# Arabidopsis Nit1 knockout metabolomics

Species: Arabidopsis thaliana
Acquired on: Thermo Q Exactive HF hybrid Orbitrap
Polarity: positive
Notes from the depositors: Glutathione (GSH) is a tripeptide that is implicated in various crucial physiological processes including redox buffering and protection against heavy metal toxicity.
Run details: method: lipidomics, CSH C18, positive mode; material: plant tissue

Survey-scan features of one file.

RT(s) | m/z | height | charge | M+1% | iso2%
462 | 769.4888 | 5.8e5 | 1 | 54 | -
463 | 214.1020 | 1.2e6 | - | - | -
463 | 886.7357 | 2.7e6 | 1 | 56 | -
463 | 908.7170 | 2.4e6 | - | - | -
463 | 892.2444 | 1.4e6 | - | - | -
463 | 893.2451 | 1.3e6 | 1 | 81 | 40
463 | 816.7228 | 8.1e5 | 1 | 56 | -
463 | 790.5975 | 7.8e5 | 1 | 47 | -
463 | 910.7241 | 5.6e5 | - | - | -
464 | 214.0803 | 1.6e6 | - | - | -
464 | 630.5981 | 3.5e6 | 1 | 47 | 12
464 | 653.5640 | 2.2e6 | 1 | 43 | 13
464 | 882.5300 | 1.0e6 | 2 | 58 | -
464 | 448.8411 | 9.4e5 | 2 | 68 | -
464 | 162.1491 | 7.8e5 | - | - | -
464 | 896.6740 | 6.2e5 | 1 | 79 | -
464 | 162.1534 | 5.3e5 | - | - | -
465 | 633.5443 | 1.2e6 | 1 | 42 | -
465 | 593.5510 | 5.2e5 | - | - | -
466 | 628.5889 | 7.6e5 | 1 | 37 | -
466 | 129.1024 | 5.0e5 | - | - | -
466 | 226.9516 | 4.9e5 | - | - | -
467 | 800.7291 | 1.3e6 | 1 | 65 | 23
467 | 805.6843 | 8.3e5 | 1 | 67 | -
467 | 214.1056 | 5.6e5 | - | - | -
468 | 646.5931 | 7.6e5 | 1 | 51 | -
469 | 835.6436 | 3.8e6 | 1 | 62 | 17
469 | 830.6885 | 2.7e6 | 1 | 68 | 18
469 | 413.2667 | 2.5e6 | 1 | 25 | -
469 | 324.2173 | 1.6e6 | 1 | 20 | -
469 | 395.3677 | 1.3e6 | 1 | 34 | -
469 | 392.7785 | 1.2e6 | 2 | 42 | -
469 | 209.0811 | 1.1e6 | - | - | -
469 | 722.6461 | 1.1e6 | 1 | 43 | -
469 | 789.6174 | 1.1e6 | 1 | 58 | 21
469 | 821.6277 | 9.9e5 | 1 | 58 | -
469 | 749.6237 | 9.9e5 | - | - | -
469 | 191.0707 | 9.7e5 | - | - | -
469 | 279.1527 | 8.7e5 | 1 | 12 | -
469 | 1164.8403 | 7.8e5 | 1 | 59 | 33
469 | 785.6645 | 7.3e5 | 1 | 60 | 26
469 | 816.6738 | 5.6e5 | 1 | 66 | -
469 | 618.6190 | 5.6e5 | 1 | 46 | -
469 | 425.3785 | 5.5e5 | 1 | 31 | -
469 | 1186.8237 | 5.5e5 | 1 | 62 | 30
469 | 727.6005 | 5.0e5 | 1 | 46 | -
469 | 775.6796 | 1.4e6 | 1 | 47 | -
470 | 214.1021 | 1.5e6 | - | - | -
470 | 214.0804 | 1.6e6 | - | - | -
470 | 214.0742 | 6.2e5 | - | - | -
471 | 281.1653 | 9.4e5 | - | - | -
471 | 770.7245 | 8.5e5 | 1 | 56 | 25
471 | 694.6723 | 5.4e5 | 1 | 52 | -
472 | 397.3833 | 3.9e6 | 1 | 30 | 6
472 | 690.6385 | 2.7e6 | 1 | 50 | 15
472 | 782.6457 | 2.3e6 | 1 | 59 | -
472 | 163.1330 | 1.7e6 | - | - | -
472 | 1002.7746 | 1.0e6 | 1 | 62 | 25
472 | 632.5984 | 7.7e5 | 1 | 39 | -
472 | 575.5045 | 7.2e5 | 1 | 37 | -
472 | 787.6005 | 5.7e5 | 1 | 57 | -
472 | 813.6225 | 1.7e6 | 1 | 52 | 18
472 | 854.6646 | 9.9e5 | 1 | 63 | -
472 | 681.6595 | 9.0e5 | - | - | -
472 | 765.6180 | 5.5e5 | 1 | 42 | -
473 | 747.6081 | 7.7e5 | 1 | 67 | -
473 | 586.5928 | 6.6e5 | 1 | 48 | -
474 | 710.6665 | 3.2e6 | 1 | 51 | 13
474 | 680.6564 | 1.8e6 | - | - | -
474 | 409.3833 | 1.3e6 | 1 | 26 | -
474 | 597.4885 | 1.0e6 | 1 | 43 | -
474 | 595.4728 | 9.3e5 | 1 | 47 | -
474 | 702.6381 | 6.1e5 | 1 | 57 | -
474 | 1032.8415 | 5.5e5 | - | - | -
474 | 896.6735 | 7.8e5 | 1 | 46 | -
474 | 551.5554 | 4.8e5 | 1 | 42 | -
476 | 784.6612 | 1.6e6 | 1 | 61 | 21
476 | 732.6483 | 1.3e6 | 1 | 49 | -
476 | 214.1019 | 1.3e6 | - | - | -
476 | 977.3391 | 5.5e5 | - | - | -
476 | 957.2724 | 2.7e6 | - | - | -
476 | 976.3374 | 5.2e5 | - | - | -
476 | 226.5610 | 2.5e6 | - | - | -
476 | 226.8110 | 2.2e6 | - | - | -
476 | 227.3104 | 1.2e6 | - | - | -
476 | 891.2398 | 8.1e5 | 1 | 82 | 82
476 | 233.1124 | 6.5e5 | - | - | -
476 | 212.0746 | 5.3e5 | - | - | -
477 | 958.2707 | 2.9e6 | 1 | 95 | 60
477 | 933.2723 | 2.4e6 | 1 | 84 | 73
477 | 227.0605 | 2.0e6 | 2 | 26 | -
477 | 907.3667 | 1.9e6 | 1 | 91 | 51
477 | 226.5682 | 1.7e6 | - | - | -
477 | 226.8183 | 1.4e6 | 2 | 47 | -
477 | 227.0678 | 1.3e6 | - | - | -
477 | 789.6177 | 1.2e6 | 1 | 61 | -
477 | 907.3966 | 7.2e5 | 1 | 86 | -
478 | 873.7460 | 4.8e5 | - | - | -
478 | 414.2700 | 6.6e5 | - | - | -
478 | 747.6824 | 4.8e5 | - | - | -
479 | 766.6509 | 5.4e5 | - | - | -
479 | 226.9516 | 5.2e5 | - | - | -
479 | 302.1448 | 1.3e6 | - | - | -
479 | 1035.7481 | 4.7e5 | 1 | 70 | -
480 | 413.2666 | 1.8e6 | - | - | -
480 | 636.5725 | 1.1e6 | 1 | 50 | 8
480 | 842.6648 | 6.9e5 | 1 | 70 | -
480 | 214.0740 | 5.8e5 | - | - | -
480 | 214.0804 | 2.0e6 | - | - | -
481 | 878.5206 | 5.8e5 | 2 | 132 | -
481 | 922.7330 | 2.1e6 | 1 | 61 | 21
481 | 900.7511 | 2.1e6 | 1 | 49 | 16
482 | 623.6824 | 8.9e5 | 1 | 40 | 9
482 | 131.1625 | 2.0e6 | - | - | -
483 | 784.6610 | 1.4e6 | 1 | 65 | 20
483 | 862.6930 | 1.2e6 | 1 | 69 | 22
484 | 819.6271 | 2.5e6 | 1 | 66 | 16
484 | 663.5334 | 2.0e6 | 1 | 52 | 14
484 | 670.6369 | 1.8e6 | 1 | 42 | -
484 | 160.6479 | 1.4e6 | - | - | -
484 | 669.6158 | 1.3e6 | - | - | -
484 | 823.6430 | 1.3e6 | - | - | -
484 | 910.7509 | 9.8e5 | 1 | 54 | 18
484 | 151.8887 | 9.7e5 | - | - | -
484 | 715.5463 | 9.4e5 | - | - | -
484 | 160.6522 | 9.0e5 | - | - | -
484 | 883.0363 | 7.9e5 | 2 | 142 | -
484 | 197.0810 | 6.6e5 | - | - | -
484 | 160.8987 | 6.1e5 | - | - | -
484 | 151.8927 | 5.5e5 | - | - | -
484 | 871.5749 | 5.5e5 | 1 | 50 | -
484 | 712.6819 | 5.2e5 | 1 | 21 | -
484 | 161.8867 | 4.8e5 | - | - | -
484 | 685.6161 | 4.7e5 | - | - | -
485 | 702.6395 | 4.7e5 | 1 | 56 | -
485 | 383.3677 | 3.0e6 | 1 | 33 | 3
485 | 401.2902 | 5.6e5 | - | - | -
486 | 668.6191 | 4.8e5 | - | - | -
486 | 830.6884 | 3.1e6 | 1 | 50 | 16
486 | 395.3674 | 8.9e5 | 1 | 25 | -
486 | 423.3989 | 7.6e5 | 1 | 40 | -
486 | 760.6608 | 6.4e5 | - | - | -
486 | 784.5493 | 5.8e5 | - | - | -
487 | 694.6352 | 1.4e6 | 1 | 44 | 15
487 | 844.7037 | 8.4e5 | 1 | 61 | 22
487 | 824.6467 | 6.8e5 | 1 | 37 | -
487 | 705.5186 | 5.6e5 | - | - | -
487 | 761.6644 | 5.2e5 | - | - | -
487 | 835.6433 | 1.2e6 | 1 | 63 | -
487 | 749.6242 | 1.2e6 | - | - | -
487 | 765.6176 | 7.1e5 | 1 | 44 | -
488 | 699.5900 | 6.0e5 | 1 | 33 | -
488 | 214.1019 | 1.3e6 | - | - | -
489 | 750.6272 | 6.5e5 | - | - | -
489 | 849.6593 | 5.0e5 | - | - | -
489 | 708.6300 | 9.0e5 | 1 | 50 | -
490 | 413.2667 | 2.0e6 | 1 | 26 | 3
490 | 209.0811 | 1.1e6 | - | - | -
490 | 226.9516 | 5.3e5 | - | - | -
491 | 191.0706 | 9.3e5 | - | - | -
491 | 951.7277 | 5.9e5 | 1 | 69 | 22
492 | 141.0006 | 4.2e6 | - | - | -
492 | 214.0803 | 1.5e6 | - | - | -
493 | 710.6453 | 5.9e5 | 1 | 60 | -
494 | 966.2644 | 9.9e5 | 1 | 92 | 98
494 | 676.6042 | 5.2e5 | 1 | 54 | -
494 | 214.1010 | 1.3e6 | - | - | -
495 | 163.1330 | 1.8e6 | - | - | -
495 | 688.6402 | 4.2e6 | 1 | 48 | 18
495 | 846.2937 | 1.3e6 | 1 | 73 | 73
495 | 597.4884 | 3.8e6 | 1 | 47 | -
495 | 646.6142 | 1.1e6 | 1 | 53 | -
495 | 599.5031 | 8.8e5 | 1 | 29 | -
495 | 684.6146 | 7.9e5 | 1 | 50 | -
495 | 595.4718 | 6.8e5 | - | - | -
495 | 784.5492 | 5.7e5 | 1 | 50 | -
495 | 194.1213 | 5.6e5 | - | - | -
497 | 402.2937 | 6.4e5 | - | - | -
497 | 694.6361 | 5.0e5 | 1 | 31 | -
498 | 924.7442 | 5.6e5 | 1 | 64 | -
498 | 695.6135 | 3.1e6 | 1 | 58 | 17
498 | 425.3781 | 2.7e6 | 1 | 32 | -
498 | 401.2901 | 2.5e6 | - | - | -
498 | 839.6661 | 1.6e6 | 1 | 22 | -
498 | 663.6082 | 1.5e6 | 1 | 50 | -
498 | 268.2187 | 1.3e6 | 2 | 57 | -
498 | 812.5809 | 1.1e6 | 1 | 49 | -
498 | 768.7244 | 9.5e5 | 1 | 57 | -
498 | 134.3585 | 6.5e5 | - | - | -
498 | 134.1069 | 5.2e5 | - | - | -
498 | 878.6620 | 5.1e5 | - | - | -
498 | 445.3825 | 4.8e5 | - | - | -
498 | 187.0578 | 7.8e5 | - | - | -
498 | 214.1056 | 5.4e5 | - | - | -
499 | 367.3363 | 5.6e5 | - | - | -
499 | 295.2274 | 4.9e5 | - | - | -
499 | 553.4410 | 2.4e6 | 1 | 50 | -
499 | 177.1640 | 2.3e6 | - | - | -
499 | 407.3676 | 1.6e6 | - | - | -
499 | 391.3362 | 1.4e6 | - | - | -
499 | 882.7337 | 1.2e6 | 1 | 61 | -
499 | 489.4460 | 8.9e5 | 1 | 25 | -
499 | 595.4892 | 8.4e5 | - | - | -
499 | 408.3711 | 7.8e5 | - | - | -
499 | 396.3712 | 7.3e5 | - | - | -
499 | 693.7864 | 6.6e5 | - | - | -
499 | 229.1954 | 6.5e5 | - | - | -
499 | 413.3208 | 6.5e5 | - | - | -
499 | 711.4297 | 6.0e5 | - | - | -
499 | 721.9720 | 5.8e5 | - | - | -
499 | 858.7213 | 4.3e6 | 1 | 64 | 27
499 | 738.6042 | 1.9e6 | 1 | 31 | -
499 | 749.6228 | 1.6e6 | - | - | -
499 | 457.3834 | 9.1e5 | - | - | -
499 | 673.5929 | 8.5e5 | 1 | 54 | -
499 | 132.1384 | 5.0e5 | - | - | -
500 | 179.1696 | 5.2e6 | 2 | 14 | -
500 | 179.4151 | 4.5e6 | - | - | -
500 | 179.4203 | 2.8e6 | - | - | -
500 | 531.4932 | 2.1e6 | - | - | -
500 | 545.5086 | 1.6e6 | - | - | -
500 | 750.6273 | 1.4e6 | 1 | 21 | -
500 | 421.3832 | 1.3e6 | 1 | 22 | -
500 | 231.2109 | 1.2e6 | - | - | -
500 | 353.3208 | 1.2e6 | - | - | -
500 | 712.6417 | 1.1e6 | 1 | 54 | -
500 | 546.5120 | 9.7e5 | - | - | -
500 | 355.3364 | 9.6e5 | - | - | -
500 | 313.2892 | 8.6e5 | 1 | 31 | -
500 | 423.3987 | 8.2e5 | - | - | -
500 | 491.4616 | 8.0e5 | 1 | 47 | -
500 | 170.4054 | 7.1e5 | - | - | -
500 | 393.3521 | 6.6e5 | - | - | -
500 | 716.3196 | 6.2e5 | - | - | -
500 | 233.2267 | 5.2e5 | - | - | -
500 | 450.4181 | 5.1e5 | - | - | -
500 | 571.5237 | 5.1e5 | - | - | -
500 | 287.2736 | 5.0e5 | - | - | -
500 | 247.2424 | 5.0e5 | - | - | -
500 | 341.3206 | 4.6e6 | 1 | 25 | -
500 | 477.4460 | 4.2e6 | 1 | 36 | 5
500 | 409.3833 | 3.4e6 | 1 | 36 | -
500 | 381.3520 | 3.3e6 | 1 | 25 | -
500 | 217.1952 | 3.1e6 | 1 | 19 | -
500 | 395.3676 | 2.9e6 | - | - | -
500 | 189.1639 | 2.8e6 | 1 | 12 | -
500 | 327.3049 | 2.6e6 | 1 | 30 | -
500 | 599.5553 | 2.3e6 | 1 | 43 | -
500 | 236.1679 | 2.2e6 | - | - | -
500 | 273.2579 | 2.1e6 | 1 | 11 | -
500 | 863.6740 | 1.9e6 | 1 | 75 | -
500 | 163.1482 | 1.8e6 | - | - | -
500 | 463.4305 | 1.8e6 | 1 | 32 | -
500 | 743.6821 | 1.7e6 | 1 | 46 | -
500 | 245.2267 | 1.5e6 | 1 | 16 | -
500 | 156.1133 | 1.4e6 | - | - | -
500 | 325.2893 | 1.3e6 | 1 | 27 | -
500 | 257.2267 | 1.3e6 | - | - | -
500 | 135.1169 | 1.3e6 | - | - | -
500 | 271.2423 | 1.2e6 | - | - | -
500 | 475.4306 | 1.1e6 | - | - | -
500 | 219.2111 | 1.1e6 | - | - | -
500 | 339.3051 | 9.5e5 | - | - | -
500 | 449.4147 | 9.5e5 | - | - | -
500 | 299.2737 | 8.8e5 | - | - | -
500 | 133.1013 | 8.2e5 | - | - | -
500 | 159.1169 | 7.3e5 | - | - | -
500 | 147.1170 | 7.1e5 | - | - | -
500 | 573.5397 | 6.7e5 | - | - | -
500 | 175.1483 | 6.6e5 | - | - | -
500 | 261.2579 | 5.7e5 | - | - | -
500 | 557.5084 | 5.4e5 | - | - | -
501 | 149.1327 | 3.4e6 | 1 | 8 | -
501 | 259.2422 | 2.3e6 | 1 | 12 | -
501 | 191.1795 | 2.2e6 | 1 | 13 | -
501 | 205.1954 | 2.1e6 | 1 | 13 | -
501 | 285.2580 | 1.3e6 | 1 | 17 | -
501 | 137.1326 | 1.1e6 | - | - | -
501 | 461.4147 | 9.7e5 | - | - | -
501 | 180.4033 | 5.9e5 | - | - | -
501 | 850.6187 | 4.0e6 | 1 | 57 | 21
501 | 203.1796 | 2.2e6 | 1 | 10 | -
501 | 532.4964 | 9.3e5 | - | - | -
501 | 161.1326 | 7.9e5 | - | - | -
501 | 693.8083 | 6.3e5 | - | - | -
501 | 740.6827 | 6.3e5 | - | - | -
502 | 543.4934 | 5.7e5 | - | - | -
502 | 435.3990 | 4.7e5 | - | - | -
502 | 737.6003 | 3.0e6 | - | - | -
502 | 676.6040 | 2.9e6 | 1 | 58 | -
502 | 652.5667 | 8.8e5 | - | - | -
502 | 779.5844 | 8.7e5 | 1 | 50 | -
502 | 304.2129 | 7.1e5 | - | - | -
502 | 717.0149 | 5.1e5 | - | - | -
503 | 214.1016 | 1.4e6 | - | - | -
503 | 214.0742 | 6.9e5 | - | - | -
503 | 803.7110 | 5.7e5 | - | - | -
504 | 812.6556 | 1.8e6 | - | - | -
504 | 698.5885 | 1.7e6 | 1 | 53 | -
504 | 981.3250 | 2.9e6 | - | - | -
505 | 1031.2902 | 2.7e6 | 1 | 88 | 89
505 | 245.0654 | 2.5e6 | - | - | -
505 | 245.5650 | 2.4e6 | 2 | 32 | -
505 | 245.3154 | 2.4e6 | - | - | -
505 | 245.0735 | 1.7e6 | - | - | -
505 | 981.3719 | 1.6e6 | - | - | -
505 | 245.5730 | 1.6e6 | 2 | 27 | -
505 | 245.3235 | 1.5e6 | 2 | 52 | -
505 | 1050.3571 | 1.1e6 | 1 | 76 | 84
505 | 1007.2904 | 2.0e6 | 1 | 88 | 91
505 | 245.8148 | 1.3e6 | 2 | 19 | -
505 | 965.2548 | 1.1e6 | 1 | 90 | 73
506 | 141.0005 | 4.3e6 | 1 | 9 | -
506 | 214.1017 | 1.0e6 | - | - | -
506 | 414.2701 | 6.0e5 | - | - | -
506 | 302.1448 | 1.3e6 | - | - | -
507 | 714.6557 | 4.0e6 | 1 | 59 | -
507 | 719.6113 | 7.9e5 | 1 | 48 | -
507 | 697.6293 | 5.6e5 | 1 | 61 | -
508 | 658.6140 | 7.2e5 | - | - | -
508 | 279.1528 | 7.0e5 | - | - | -
508 | 941.6524 | 3.9e6 | 1 | 71 | 25
508 | 638.5878 | 1.0e6 | 1 | 44 | -
508 | 216.1544 | 6.5e5 | - | - | -
508 | 951.7376 | 6.0e5 | 1 | 62 | 17
508 | 659.6178 | 5.4e5 | - | - | -
508 | 902.5886 | 4.9e5 | 1 | 52 | -
509 | 696.6875 | 1.7e6 | 1 | 55 | 17
509 | 149.0207 | 4.8e5 | - | - | -
510 | 708.6878 | 5.9e5 | 1 | 53 | -
511 | 660.6299 | 7.5e5 | 1 | 55 | -
511 | 912.7664 | 5.3e5 | 1 | 70 | -
511 | 890.7245 | 4.7e6 | 1 | 68 | 23
511 | 817.6116 | 3.5e6 | 1 | 59 | 19
511 | 795.6298 | 2.9e6 | 1 | 70 | 22
511 | 895.6796 | 1.9e6 | 1 | 69 | 20
511 | 800.7290 | 6.7e5 | - | - | -
512 | 141.0006 | 4.4e6 | - | - | -
512 | 214.0804 | 1.7e6 | - | - | -
513 | 279.1527 | 7.5e5 | - | - | -
514 | 666.5830 | 4.1e6 | 1 | 46 | 14
514 | 718.6870 | 1.7e6 | 1 | 54 | 14
514 | 240.2688 | 1.2e6 | 1 | 14 | -
514 | 188.0550 | 8.3e5 | - | - | -
514 | 836.7293 | 6.8e5 | 1 | 70 | 29
515 | 597.4886 | 8.6e5 | 1 | 38 | -
515 | 599.5045 | 7.6e5 | 1 | 50 | -
515 | 522.5615 | 1.2e6 | 1 | 41 | 5
516 | 214.1021 | 1.5e6 | - | - | -
516 | 214.0994 | 1.1e6 | - | - | -
517 | 766.6509 | 2.6e6 | 1 | 57 | -
517 | 710.6457 | 1.8e6 | 1 | 39 | -
517 | 749.6229 | 8.4e5 | - | - | -
517 | 747.6086 | 6.0e5 | 1 | 76 | -
517 | 413.2667 | 1.8e6 | - | - | -
517 | 938.7824 | 1.6e6 | 1 | 67 | 26
517 | 943.7377 | 4.7e5 | 1 | 79 | 31
518 | 397.3835 | 1.8e6 | 1 | 30 | 3
518 | 715.6013 | 9.6e5 | 1 | 55 | -
518 | 941.6531 | 7.9e5 | 1 | 67 | 22
518 | 626.5882 | 5.4e5 | 1 | 55 | -
518 | 395.3677 | 8.7e5 | 1 | 36 | -
520 | 712.6609 | 8.1e5 | 1 | 42 | 7
520 | 851.6743 | 7.5e5 | 1 | 48 | 20
520 | 716.6717 | 4.7e6 | 1 | 57 | -
520 | 445.3681 | 5.5e5 | 1 | 32 | -
521 | 675.5895 | 1.1e6 | 1 | 49 | 21
521 | 635.5981 | 5.2e5 | 1 | 51 | -
521 | 1021.8006 | 4.7e5 | - | - | -
521 | 1016.8464 | 2.0e6 | 1 | 66 | 29
521 | 670.6357 | 1.2e6 | 1 | 45 | 11
521 | 739.6012 | 1.0e6 | 1 | 57 | 14
521 | 1040.2834 | 9.6e5 | 1 | 98 | 101
521 | 421.3835 | 9.4e5 | 1 | 26 | -
521 | 792.6121 | 8.1e5 | 1 | 45 | 18
521 | 383.3678 | 5.9e5 | 1 | 25 | -
521 | 167.0341 | 5.0e5 | - | - | -
521 | 926.7582 | 4.8e5 | 1 | 57 | -
522 | 439.3939 | 9.3e5 | 1 | 36 | -
522 | 734.6460 | 7.5e5 | 1 | 56 | -
522 | 751.6393 | 4.9e6 | 1 | 55 | -
522 | 718.6827 | 1.0e6 | 1 | 37 | -
522 | 191.1069 | 7.3e5 | - | - | -
524 | 921.3138 | 1.6e6 | 1 | 79 | 47
524 | 920.3124 | 1.5e6 | - | - | -
524 | 750.6309 | 1.2e6 | - | - | -
524 | 789.5945 | 1.1e6 | 1 | 63 | -
524 | 772.6138 | 1.1e6 | - | - | -
524 | 771.6760 | 1.0e6 | - | - | -
524 | 775.6282 | 7.9e5 | - | - | -
524 | 753.6469 | 7.7e5 | 1 | 26 | -
524 | 160.0759 | 1.1e6 | - | - | -
524 | 295.2273 | 1.0e6 | 1 | 18 | -
525 | 214.0742 | 7.1e5 | - | - | -
525 | 691.6029 | 5.1e5 | - | - | -
526 | 659.6111 | 3.8e6 | 1 | 51 | 11
526 | 619.6185 | 3.7e6 | 1 | 48 | 12
526 | 636.6453 | 1.3e6 | 1 | 41 | 14
526 | 409.3834 | 9.3e5 | 1 | 39 | -
526 | 704.6355 | 7.8e5 | 1 | 61 | -
